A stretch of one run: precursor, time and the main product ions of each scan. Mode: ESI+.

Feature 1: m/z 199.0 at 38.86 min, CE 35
       M/Z  Abundance
      83.0      0.259
      92.9      0.129
      97.1      0.320
     107.2      0.105
     111.0      0.104
     121.0      0.122
     128.1      0.117
     158.0      1.000
     163.1      0.112
     181.2      0.441

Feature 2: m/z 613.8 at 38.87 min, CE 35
       M/Z  Abundance
     262.0      0.730
     309.3      0.494
     515.5      0.381
     569.1      0.367
     572.4      0.984
     588.7      1.000
     595.0      0.684
     596.2      0.635
     597.2      0.468
     598.7      0.479

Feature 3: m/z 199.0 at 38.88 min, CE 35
       M/Z  Abundance
      81.0      0.085
      82.8      0.145
      84.9      0.107
      97.9      0.081
     110.9      0.257
     125.1      0.178
     153.1      0.087
     158.0      1.000
     163.1      0.430
     181.0      0.311

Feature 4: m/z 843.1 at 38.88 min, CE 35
       M/Z  Abundance
     414.2      0.112
     617.2      0.342
     782.8      1.000
     802.7      0.157

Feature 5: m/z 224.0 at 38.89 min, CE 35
       M/Z  Abundance
     176.8      0.057
     178.2      0.027
     182.9      1.000
     192.9      0.031
     200.8      0.068
     207.1      0.345

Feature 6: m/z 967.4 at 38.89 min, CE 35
       M/Z  Abundance
     931.6      0.787
     953.5      1.000

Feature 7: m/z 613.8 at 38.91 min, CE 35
       M/Z  Abundance
     175.1      0.130
     226.5      0.559
     397.3      0.289
     415.5      0.083
     451.5      0.222
     521.9      0.187
     578.3      0.260
     595.3      1.000
     596.3      0.154

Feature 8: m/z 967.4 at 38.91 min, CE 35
       M/Z  Abundance
     358.8      0.747
     704.7      1.000

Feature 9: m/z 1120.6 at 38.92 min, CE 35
       M/Z  Abundance
     678.6      1.000

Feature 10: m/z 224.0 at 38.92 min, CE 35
       M/Z  Abundance
     168.1      0.026
     180.0      0.075
     182.1      0.122
     183.0      1.000
     193.2      0.093
     200.8      0.160
     207.1      0.764
     208.2      0.021
     224.1      0.029

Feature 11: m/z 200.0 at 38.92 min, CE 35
       M/Z  Abundance
      69.8      0.078
      79.9      0.053
      94.1      0.056
      95.9      0.056
     111.9      0.067
     129.2      0.050
     134.6      0.051
     158.9      1.000
     164.1      0.052
     171.9      0.096

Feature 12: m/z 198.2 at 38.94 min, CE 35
       M/Z  Abundance
      68.9      0.348
      80.9      0.477
      83.0      1.000
      92.9      0.562
      95.1      0.308
      96.9      0.799
     100.1      0.435
     114.1      0.334
     121.0      0.538
     179.9      0.304

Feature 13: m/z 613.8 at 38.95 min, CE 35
       M/Z  Abundance
     329.2      0.328
     374.7      0.296
     415.3      0.966
     417.1      0.447
     465.1      1.000
     585.3      0.533
     596.4      0.359

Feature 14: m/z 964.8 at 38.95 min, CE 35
       M/Z  Abundance
     512.4      1.000
     622.8      0.251
     946.7      0.309
     947.5      0.146
     956.1      0.761
     964.8      0.173

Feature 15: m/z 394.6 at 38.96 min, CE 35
       M/Z  Abundance
     151.1      0.318
     180.8      0.271
     185.2      0.153
     219.0      0.180
     331.3      0.328
     345.3      0.631
     348.9      1.000
     359.1      0.083
     377.0      0.154

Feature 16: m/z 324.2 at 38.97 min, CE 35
       M/Z  Abundance
     268.1      1.000

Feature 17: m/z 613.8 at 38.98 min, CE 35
       M/Z  Abundance
     269.2      0.174
     274.5      0.162
     397.0      0.235
     573.0      0.604
     575.5      0.274
     592.3      1.000
     596.3      0.150

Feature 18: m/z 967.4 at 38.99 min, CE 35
       M/Z  Abundance
     714.0      0.338
     733.9      1.000
     921.7      0.811
     951.0      0.450

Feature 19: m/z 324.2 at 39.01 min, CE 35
       M/Z  Abundance
     212.1      0.024
     268.1      1.000

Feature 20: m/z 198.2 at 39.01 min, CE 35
       M/Z  Abundance
      67.0      0.277
      82.9      0.435
      95.0      0.649
      97.1      1.000
     107.0      0.509
     110.9      0.376
     121.0      0.622
     125.0      0.485
     156.9      0.464
     180.3      0.244

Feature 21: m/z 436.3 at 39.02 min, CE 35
       M/Z  Abundance
     151.5      0.034
     246.3      0.026
     260.9      0.043
     278.9      0.034
     333.1      0.021
     336.1      0.034
     391.1      1.000
     418.3      0.088

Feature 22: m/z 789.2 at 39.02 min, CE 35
       M/Z  Abundance
     262.9      0.181
     661.0      0.436
     703.0      1.000
     718.9      0.062
     741.2      0.410
     753.0      0.299
     771.0      0.398
     771.7      0.232
     786.3      0.121

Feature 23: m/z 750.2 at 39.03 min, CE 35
       M/Z  Abundance
     645.9      1.000

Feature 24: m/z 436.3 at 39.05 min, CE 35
       M/Z  Abundance
     131.1      0.022
     173.2      0.084
     315.3      0.085
     373.9      0.038
     375.4      0.035
     391.1      1.000
     419.4      0.033

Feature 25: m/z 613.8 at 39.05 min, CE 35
       M/Z  Abundance
     293.0      0.260
     473.4      0.393
     533.2      0.308
     556.0      0.254
     558.8      0.343
     565.4      1.000
     566.9      0.740
     577.1      0.285
     596.1      0.549
     597.0      0.505

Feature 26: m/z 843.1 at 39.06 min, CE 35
       M/Z  Abundance
     227.8      0.792
     313.0      0.209
     729.0      0.360
     767.8      0.163
     783.0      0.485
     824.9      1.000
     825.7      0.721
     830.9      0.482

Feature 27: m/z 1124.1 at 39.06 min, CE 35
       M/Z  Abundance
    1123.8      1.000

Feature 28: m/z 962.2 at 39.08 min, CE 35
       M/Z  Abundance
     305.8      0.622
     805.6      1.000
     898.1      0.543
     906.4      0.737
     943.5      0.548
     962.2      0.818

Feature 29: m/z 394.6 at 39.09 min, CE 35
       M/Z  Abundance
     183.2      0.595
     195.1      0.654
     254.2      0.458
     322.2      0.614
     331.5      0.541
     335.3      1.000
     337.1      0.378
     348.5      0.575
     379.1      0.437
     394.4      0.678

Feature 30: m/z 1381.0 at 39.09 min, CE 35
       M/Z  Abundance
    1259.3      1.000

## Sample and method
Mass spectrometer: LTQ-FT (Thermo Fisher Scientific)
Run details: blank injection
Study: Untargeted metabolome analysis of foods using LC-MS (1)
